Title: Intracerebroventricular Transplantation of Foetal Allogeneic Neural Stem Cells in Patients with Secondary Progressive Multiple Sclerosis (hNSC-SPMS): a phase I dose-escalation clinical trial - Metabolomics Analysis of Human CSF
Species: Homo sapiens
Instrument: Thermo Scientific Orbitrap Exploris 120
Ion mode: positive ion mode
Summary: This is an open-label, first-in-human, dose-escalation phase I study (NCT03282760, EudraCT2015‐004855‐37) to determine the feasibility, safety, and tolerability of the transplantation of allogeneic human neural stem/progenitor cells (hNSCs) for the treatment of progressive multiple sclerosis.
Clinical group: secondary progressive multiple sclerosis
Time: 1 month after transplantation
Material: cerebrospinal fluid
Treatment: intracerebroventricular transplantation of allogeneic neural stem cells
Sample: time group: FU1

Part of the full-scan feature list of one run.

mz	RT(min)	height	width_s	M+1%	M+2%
139.041	3.82	4.3e5	3	-	-
338.907	3.82	4.2e5	2	-	-
120.026	3.82	3.1e5	3	-	-
246.862	3.82	2.8e5	3	-	-
154.486	3.82	2.7e5	2	-	-
120.526	3.82	2.7e5	2	-	-
208.015	3.82	2.6e5	2	-	-
130.035	3.82	2.5e5	2	-	-
119.516	3.82	2.4e5	2	-	-
143.997	3.82	2.1e5	3	-	-
407.345	3.82	2.1e5	2	-	-
169.006	3.82	2.0e5	4	-	-
788.617	3.82	2.0e5	4	-	-
300.921	3.82	1.6e5	4	-	-
224.992	3.82	1.5e5	5	-	-
364.798	3.82	1.5e5	2	-	-
90.005	3.82	9.0e5	5	-	-
151.950	3.82	8.9e5	2	-	-
336.910	3.82	8.1e5	2	-	-
295.883	3.82	7.9e5	2	-	-
131.035	3.82	7.7e5	2	-	-
434.306	3.82	7.6e5	2	50	-
196.017	3.82	7.1e5	4	-	-
175.492	3.82	6.1e5	2	-	-
158.986	3.82	5.6e5	7	-	-
302.916	3.82	5.5e5	4	-	-
421.771	3.82	5.0e5	2	63	-
107.020	3.82	4.9e5	5	-	-
299.879	3.82	4.4e5	2	-	-
340.905	3.82	4.1e5	2	-	-
297.880	3.82	3.9e5	2	-	-
131.023	3.82	3.8e5	2	-	-
101.012	3.82	3.6e5	2	-	-
333.047	3.82	3.3e5	4	49	-
131.022	3.82	3.0e5	4	-	-
158.972	3.82	2.9e5	2	-	-
288.889	3.82	2.8e5	2	-	-
121.958	3.82	2.6e5	2	-	-
177.981	3.82	2.6e5	4	-	-
201.991	3.82	2.6e5	6	-	-
254.645	3.82	2.2e5	4	-	-
104.008	3.82	2.1e5	3	-	-
227.944	3.82	2.0e5	2	-	-
399.764	3.82	1.9e5	3	-	-
405.824	3.82	1.9e5	3	-	-
397.333	3.82	1.8e5	2	-	-
107.518	3.82	1.7e5	4	-	-
441.812	3.82	1.3e5	2	-	-
95.502	3.83	1.0e6	3	-	-
234.132	3.83	7.4e5	4	-	-
172.006	3.83	6.5e5	4	-	-
114.964	3.83	6.3e5	6	-	-
153.948	3.83	5.9e5	2	-	-
117.960	3.83	4.9e5	2	-	-
119.029	3.83	4.0e5	2	-	-
157.974	3.83	3.8e5	4	-	-
130.958	3.83	3.4e5	2	-	-
119.514	3.83	3.3e5	5	-	-
167.963	3.83	3.2e5	3	-	-
161.995	3.83	3.1e5	2	-	-
359.819	3.83	2.9e5	3	-	-
125.536	3.83	2.7e5	3	-	-
72.937	3.83	2.2e5	4	-	-
123.955	3.83	2.1e5	1	-	-
334.046	3.83	2.1e5	4	-	-
206.018	3.83	1.9e5	4	-	-
115.517	3.83	1.9e5	4	-	-
222.032	3.83	1.9e5	3	-	-
169.960	3.83	1.8e5	2	-	-
160.970	3.83	1.7e5	3	-	-
100.932	3.83	1.4e5	4	-	-
206.014	3.83	1.3e5	2	-	-
104.507	3.83	9.1e5	2	-	-
108.023	3.83	6.5e5	4	-	-
105.520	3.83	6.4e5	4	-	-
200.000	3.83	5.8e5	5	-	-
213.946	3.83	5.4e5	2	-	-
200.996	3.83	5.4e5	5	-	-
296.038	3.83	5.3e5	6	44	-
119.523	3.83	4.4e5	5	-	-
183.982	3.83	4.3e5	4	-	-
169.977	3.83	4.2e5	3	-	-
261.465	3.83	3.4e5	1	-	-
407.820	3.83	3.3e5	4	-	-
122.964	3.83	3.1e5	3	-	-
556.173	3.83	2.9e5	1	-	-
196.994	3.83	2.8e5	4	-	-
115.516	3.83	2.7e5	2	-	-
108.015	3.83	2.7e5	5	-	-
140.951	3.83	2.7e5	2	-	-
140.981	3.83	2.7e5	2	-	-
249.957	3.83	2.4e5	4	-	-
95.003	3.83	2.4e5	3	-	-
213.011	3.83	2.2e5	3	-	-
69.494	3.83	1.9e5	3	-	-
190.071	3.83	1.6e5	5	-	-
163.491	3.83	1.4e5	2	-	-
813.685	3.83	1.4e5	3	-	-
68.490	3.83	1.1e5	3	-	-
149.988	3.83	9.9e5	4	-	-
